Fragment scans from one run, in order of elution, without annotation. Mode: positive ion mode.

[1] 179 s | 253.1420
Strong at m/z 253.1406.
Weak at m/z 97.0656, 99.0858, 116.0265, 123.0762, 125.0602, 131.0859, 139.1107, 169.0098, 169.0745, 193.0397, 196.0599, 206.1203, 209.1143, 213.0930, 235.1308, 238.9240, 245.0787.

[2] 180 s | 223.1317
Strong at m/z 125.0981, 151.0656, 162.0304, 163.0682, 178.0885, 207.0958, 207.1388, 223.1304.
Weak at m/z 93.0991, 99.0402, 129.0713, 139.1107, 177.0251, 181.0809, 183.0977, 196.8354, 205.1243, 213.1017.

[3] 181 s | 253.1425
Strong at m/z 253.1431.
Weak at m/z 125.0558, 147.1023, 156.9884, 167.1032, 170.0749, 185.0527, 189.0863, 193.0830, 195.0942, 205.0731, 206.9784, 207.1022, 213.1221, 217.0360, 217.0859, 229.0488, 242.0752.

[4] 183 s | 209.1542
Strong at m/z 98.9927, 105.0692, 109.1015, 121.1013, 133.1011, 134.1051, 135.0801, 137.0961, 139.0708, 149.0607, 150.0911, 163.1469, 165.0565, 165.0909, 165.1332, 178.0592, 190.0621, 209.1570.

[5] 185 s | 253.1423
Strong at m/z 253.1408.
Weak at m/z 109.1014, 123.0452, 136.0874, 137.0969, 142.9964, 145.1055, 153.0804, 155.1781, 157.1304, 164.9771, 173.1040, 198.1161, 207.1042, 220.0898, 226.0973, 242.0780, 243.1103.

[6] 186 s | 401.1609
Strong at m/z 167.0733, 181.0878, 187.0704, 195.0657, 205.0881, 217.0860, 268.1091, 281.1106, 290.0854, 313.1243, 315.0874, 318.0873, 320.0945, 332.1221, 351.1155, 371.1463, 383.1480, 399.2245.

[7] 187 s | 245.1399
Strong at m/z 83.0835, 97.1015, 102.0656, 107.0882, 125.0988, 144.0337, 158.0574, 171.1026, 183.1023, 192.0649, 199.1024, 207.9445, 213.0465, 217.1064, 219.0402, 227.1306, 238.1156, 245.1398.

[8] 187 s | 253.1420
Strong at m/z 253.1433.
Weak at m/z 95.0479, 111.0497, 138.0284, 158.9946, 164.9901, 165.0616, 181.0595, 191.1448, 194.1280, 199.0783, 207.0958, 211.0902, 223.0793, 224.0553, 231.0350, 231.1228, 235.1332.

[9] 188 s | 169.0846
Strong at m/z 109.9617, 110.0076, 116.0029, 123.0828, 125.0691, 136.0550, 145.0002, 150.0643, 151.0712, 151.1096, 169.0834.
Weak at m/z 97.0303, 128.9447, 136.0109, 138.0704.

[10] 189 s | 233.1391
Strong at m/z 97.0185, 107.0882, 109.1015, 123.0804, 133.0985, 133.9760, 151.0760, 151.1152, 171.1563, 183.0842, 185.0472, 193.0591, 194.0697, 197.1168, 205.0830, 211.0208, 214.0877, 215.1273.

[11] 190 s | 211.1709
Strong at m/z 107.0120, 109.1066, 125.1114, 125.9967, 134.0682, 135.1156, 136.1107, 150.0667, 151.0460, 155.0914, 165.0522, 167.0670, 176.1522, 181.0754, 192.0434, 193.1171, 193.1609, 195.0690.

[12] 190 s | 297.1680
Strong at m/z 80.0210, 109.0682, 123.0474, 134.0520, 161.1019, 167.1093, 167.1443, 203.0629, 205.0986, 237.1104, 253.1892, 262.0661, 263.0807, 265.0936, 286.1028, 295.1526, 295.1734, 297.1679.

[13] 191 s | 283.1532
Strong at m/z 89.0594, 165.0846, 183.1050, 245.0662, 261.0482, 283.1530.
Weak at m/z 83.0853, 123.0453, 194.2389, 203.0715, 209.0767, 219.1020, 234.0669, 246.1111, 258.1184, 264.0934, 267.1579, 279.0508.

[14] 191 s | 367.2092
Strong at m/z 245.0662, 249.1426, 349.1933, 349.1981, 365.1904, 367.2049.
Weak at m/z 95.0836, 99.0427, 165.1000, 177.0897, 195.1108, 199.0193, 211.0948, 211.1215, 235.1277, 273.1168, 308.0984, 349.2285.

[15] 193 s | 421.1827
Strong at m/z 107.8702, 145.0697, 149.0956, 169.0745, 174.0692, 205.0862, 210.0823, 211.0996, 213.1017, 217.0888, 233.0774, 251.0865, 320.1009, 327.1450, 383.1659, 401.1753, 419.1583, 421.1773.

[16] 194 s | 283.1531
Strong at m/z 134.0683, 147.0758, 184.0794, 213.0582, 283.1522.
Weak at m/z 107.0512, 128.0019, 155.9826, 161.0945, 184.1091, 211.1019, 223.0882, 246.1081, 256.0635, 276.1594, 279.0509, 280.1191, 281.1560.

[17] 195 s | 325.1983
Strong at m/z 253.1501, 323.1768, 325.1986.
Weak at m/z 111.1168, 127.0758, 143.1179, 147.0951, 179.1071, 193.0480, 207.1044, 213.0726, 236.1022, 246.0330, 250.1520, 261.0380, 267.2660, 279.0940, 290.1636.

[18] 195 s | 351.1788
Strong at m/z 349.2024, 351.1794.
Weak at m/z 121.1015, 125.0981, 142.9798, 171.0678, 182.0973, 188.0891, 194.1113, 211.1162, 211.1451, 236.1022, 249.1144, 251.1304, 305.1744, 333.1167, 333.1657, 349.1606.

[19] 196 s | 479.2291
Strong at m/z 107.0474, 108.0542, 143.1084, 147.0822, 161.1247, 165.0908, 187.1090, 225.0857, 280.1456, 282.1615, 299.1575, 305.0920, 311.1696, 317.1732, 328.1373, 355.1624, 367.1782, 457.2003.

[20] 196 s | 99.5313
Strong at m/z 90.5228.

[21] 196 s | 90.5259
Strong at m/z 79.0184, 88.0268, 90.5258.

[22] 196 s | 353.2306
Strong at m/z 139.0450, 192.0648, 193.0922, 220.0221, 225.0782, 252.0979, 259.0817, 267.1553, 277.0761, 293.0966, 296.0684, 313.0964, 335.1466, 335.2120, 335.6824, 351.1780, 351.2127, 353.2311.

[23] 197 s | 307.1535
Strong at m/z 110.0390, 117.0913, 139.0764, 157.1005, 172.9916, 179.1044, 183.1246, 189.0921, 209.0853, 227.0381, 248.1917, 249.1080, 269.2119, 271.0600, 273.1216, 291.1295, 305.2126, 307.1502.

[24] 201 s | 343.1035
Strong at m/z 124.0472, 125.0534, 129.0621, 131.0513, 137.0619, 156.1414, 161.0563, 163.0770, 181.0496, 183.1163, 203.0989, 204.0850, 273.0950, 285.0465, 301.0715, 303.9306, 325.1240, 325.1586.

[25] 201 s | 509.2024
Strong at m/z 155.0689, 181.0498, 182.0571, 233.0753, 343.1034.
Weak at m/z 151.0404, 167.0695, 213.0868, 226.1062, 292.0613, 297.1266, 297.1710, 299.1404, 339.2245, 349.1257, 436.2780, 451.0543, 499.1290.

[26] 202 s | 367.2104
Strong at m/z 251.1250, 365.1923, 367.2086.
Weak at m/z 133.0997, 142.0341, 165.0973, 167.0670, 219.0135, 223.0790, 235.1284, 239.0130, 252.1287, 309.1646, 314.1712, 348.0999, 350.2007, 365.1231, 365.2361.

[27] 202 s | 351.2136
Strong at m/z 349.1627, 351.2137.
Weak at m/z 117.0857, 135.0955, 187.0368, 207.1342, 209.0765, 221.0475, 226.1602, 247.0672, 249.0796, 279.0239, 291.1914, 292.0921, 293.1815, 333.2034, 347.1350, 349.1285.

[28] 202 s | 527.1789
Strong at m/z 137.0619, 154.0622, 181.0494, 185.0812, 233.0763, 325.0871, 343.0990, 525.2568, 525.3048.
Weak at m/z 156.0818, 167.0696, 193.0506, 232.1311, 301.1027, 313.1124, 372.2252, 387.0843, 494.2769.

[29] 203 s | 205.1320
Strong at m/z 105.0344, 107.0819, 123.0805, 124.0473, 131.0299, 147.1167, 154.0249, 159.1225, 163.0762, 166.0217, 177.0884, 178.1228, 186.0800, 193.0976, 194.0862, 202.1082, 205.1288.
Weak at m/z 173.0674.

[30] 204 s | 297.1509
Strong at m/z 115.0510, 115.0702, 126.0593, 126.0995, 152.0824, 157.0681, 185.1041, 187.1731, 191.0699, 193.0701, 194.9663, 198.0574, 199.0746, 213.0958, 237.0859, 267.0857, 279.1350, 295.1505.

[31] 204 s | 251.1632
Strong at m/z 91.0728, 197.0420, 215.1577, 234.0760, 251.1636.
Weak at m/z 112.0776, 125.1006, 137.1321, 145.0194, 161.0969, 175.1052, 177.0833, 180.1180, 192.1338, 207.0614, 207.1387, 213.0435, 240.1252.

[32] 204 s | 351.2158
Strong at m/z 351.2124.
Weak at m/z 125.1025, 127.0736, 136.0434, 165.1332, 179.1045, 181.0460, 229.0729, 235.0889, 271.1387, 293.1716, 301.0753, 305.1570, 311.0994, 318.1725, 333.2020, 349.1618, 349.2031.

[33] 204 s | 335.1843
Strong at m/z 335.1836.
Weak at m/z 107.0861, 116.1122, 135.0828, 137.0574, 160.0528, 183.0277, 215.1635, 221.0832, 235.1033, 257.1824, 258.1056, 267.0882, 310.0227, 310.3136, 312.1358, 318.1738, 333.1682.

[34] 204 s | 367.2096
Strong at m/z 365.1922, 367.2089.
Weak at m/z 195.0968, 196.0933, 233.1086, 237.0602, 251.1257, 252.1251, 288.1059, 291.1605, 309.1668, 349.1642, 349.1972, 351.9552, 357.7286, 364.8592, 365.1258, 365.1518.

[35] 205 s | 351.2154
Strong at m/z 349.1650, 351.2140.
Weak at m/z 127.0421, 143.0869, 193.0894, 200.0960, 228.0858, 235.0961, 246.0673, 293.1420, 293.1768, 332.7207, 333.2037, 335.0518, 335.1953, 341.1079, 349.1839, 349.1912.

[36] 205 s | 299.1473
Strong at m/z 125.0609, 299.1467.
Weak at m/z 95.0487, 175.1113, 182.0972, 183.0680, 199.0747, 225.1099, 238.0510, 239.0940, 243.1166, 250.0449, 257.2379, 257.2653, 270.1203, 275.2526, 281.1506, 283.0879.

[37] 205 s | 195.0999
Strong at m/z 92.0611, 101.0567, 109.0266, 113.9308, 126.1263, 131.0937, 136.0782, 137.0946, 151.0778, 152.0554, 156.0670, 161.0994, 167.0980, 184.0846, 195.1002.
Weak at m/z 96.9636, 153.9534.

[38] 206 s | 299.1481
Strong at m/z 81.0694, 99.0421, 157.0830, 169.1080, 178.1096, 187.1131, 193.1225, 220.0780, 248.1508, 257.2472, 278.1404, 283.1146, 285.1273, 291.9153, 292.1364, 299.1472.
Weak at m/z 145.0984, 283.0878.

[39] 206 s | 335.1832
Strong at m/z 167.0711, 335.1842.
Weak at m/z 107.0840, 109.1014, 129.0893, 137.0654, 157.0181, 165.0845, 179.0644, 201.9838, 221.1126, 267.0901, 275.0984, 297.1753, 315.2268, 319.1008, 333.1600, 333.2509.

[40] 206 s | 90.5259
Strong at m/z 79.0186, 80.0174, 88.0257.
Weak at m/z 79.0802.

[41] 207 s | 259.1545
Strong at m/z 87.0443, 121.0967, 141.0563, 160.9907, 174.0375, 185.0092, 185.0796, 200.0593, 203.1231, 211.0553, 213.8837, 225.1316, 225.1425, 231.0892, 236.0806, 243.1563, 244.1727, 250.0920.

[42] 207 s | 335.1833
Strong at m/z 137.0607, 304.1321, 316.1215, 335.1827.
Weak at m/z 95.0428, 133.0997, 138.0727, 163.0807, 178.0591, 185.0877, 198.0937, 217.1443, 219.1048, 223.1117, 226.1093, 283.2184, 326.0853, 333.1424.

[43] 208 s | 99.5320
Strong at m/z 90.5247, 97.0067, 97.0248.

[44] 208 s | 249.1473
Strong at m/z 123.1181, 151.0508, 153.0041, 157.0680, 170.0800, 176.0597, 184.0737, 186.0474, 189.0482, 203.0629, 207.0527, 209.1168, 219.0783, 221.0653, 230.1165, 232.1433, 233.1268, 249.1468.

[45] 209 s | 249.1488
Strong at m/z 145.0960, 155.0046, 177.1255, 188.0316, 201.1559, 204.0908, 205.0415, 230.2055, 249.1456.
Weak at m/z 121.0997, 156.0918, 187.1430, 189.0838, 193.0875, 194.9828, 195.0300, 210.0821, 211.0177.

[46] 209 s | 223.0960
Strong at m/z 85.0340, 109.1014, 131.0025, 135.0816, 153.0090, 159.9747, 161.0943, 167.0799, 182.0488, 182.9845, 183.0868, 183.1110, 190.1004, 191.0538, 193.0728, 200.0988, 207.2045, 223.0922.

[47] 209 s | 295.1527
Strong at m/z 112.0880, 125.1046, 133.0722, 157.1029, 165.0922, 183.0787, 209.1168, 219.1402, 234.1002, 253.1479, 260.1750, 271.1136, 276.1061, 277.1758, 279.1321, 283.0978, 288.1261, 295.1519.

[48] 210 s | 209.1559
Strong at m/z 83.0490, 93.0318, 99.0449, 99.0818, 106.0424, 119.0862, 120.0502, 135.0771, 149.0663, 149.1295, 153.0551, 167.0131, 189.0756, 191.1461, 193.1585, 195.0384, 196.0849, 199.1119.

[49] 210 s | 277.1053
Strong at m/z 92.0573, 114.0625, 122.1022, 123.0805, 135.0377, 149.0979, 179.0644, 181.0674, 185.1329, 211.0264, 211.0713, 212.1381, 226.0645, 248.0912, 254.0576, 256.0887, 259.1232, 277.1061.

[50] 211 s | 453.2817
Strong at m/z 225.1020, 435.2696, 451.2666, 453.2804.
Weak at m/z 97.0616, 145.0552, 173.0962, 198.0910, 223.0434, 235.0635, 295.1443, 377.2027, 380.9807, 391.1752, 433.2456, 434.1319, 437.2450, 451.1867.

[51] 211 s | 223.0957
Strong at m/z 85.0266, 95.0467, 123.0452, 133.0928, 137.0958, 141.9559, 158.9644, 177.0885, 177.1256, 180.0672, 180.1446, 183.1057, 204.0937, 207.1059, 207.1358, 209.0737, 219.0341, 223.0948.

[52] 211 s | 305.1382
Strong at m/z 137.0614, 138.0637, 138.1008, 166.0730, 246.0860, 264.0771, 277.1522, 303.2408, 305.1389.
Weak at m/z 190.0648, 193.1170, 206.1173, 231.0953, 235.0268, 271.1779, 274.1355, 287.1136, 303.1784.

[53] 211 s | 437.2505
Strong at m/z 142.0769, 181.0486, 231.1226, 269.0779, 279.1271, 358.1841, 417.2697, 435.2377, 437.2488.
Weak at m/z 88.0368, 121.1014, 179.0538, 278.1471, 312.7020, 337.1704, 377.2027, 417.2195, 427.1440.

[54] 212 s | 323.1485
Strong at m/z 323.1453.
Weak at m/z 93.0741, 139.0730, 145.0648, 163.0366, 171.0807, 183.0760, 217.1619, 220.0574, 231.0499, 262.2175, 263.1257, 278.1603, 284.1167, 288.1869, 289.1844, 291.0488, 321.1708.

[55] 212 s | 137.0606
Strong at m/z 76.0185, 94.0423, 115.0445, 123.0386, 137.0600.
Weak at m/z 104.8538, 120.0415, 122.0889.

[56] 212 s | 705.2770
Strong at m/z 181.0506, 343.1023.
Weak at m/z 137.0558, 163.0734, 219.1372, 221.1274, 277.1488, 323.1483, 324.1475, 327.1655, 345.1443, 355.1097, 403.1739, 405.1897, 421.1148, 593.6978, 611.3573, 699.4042.

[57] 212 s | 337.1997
Strong at m/z 90.9778, 109.0966, 141.0917, 183.1030, 197.1145, 229.1179, 231.0318, 243.1382, 261.0907, 279.1636, 281.1056, 293.1782, 313.0540, 319.1577, 321.0884, 328.1262, 335.1810, 337.1971.

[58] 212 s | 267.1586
Strong at m/z 109.0661, 123.1158, 137.0876, 147.0829, 152.9893, 165.0743, 178.0644, 180.1312, 183.1003, 196.1155, 209.0823, 226.1093, 226.9330, 233.1146, 239.1145, 246.1483, 248.0943, 267.1550.

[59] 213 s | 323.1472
Strong at m/z 323.1477.
Weak at m/z 85.0322, 95.0876, 104.0638, 132.0526, 145.0985, 156.0894, 165.1281, 221.1187, 232.1768, 244.1076, 269.1270, 295.1035, 299.1171, 316.1606, 321.1289, 321.1749, 321.2412.

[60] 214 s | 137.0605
Strong at m/z 117.9596, 122.0385, 126.0437, 137.0613.

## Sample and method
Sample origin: Homo sapiens
Instrument: maXis
Time: 4 months after first collection (Time2)
Material: phone surface swab
Method: maXis Impact, ESI positive
Extract: ethanol-water (1:1)
Study: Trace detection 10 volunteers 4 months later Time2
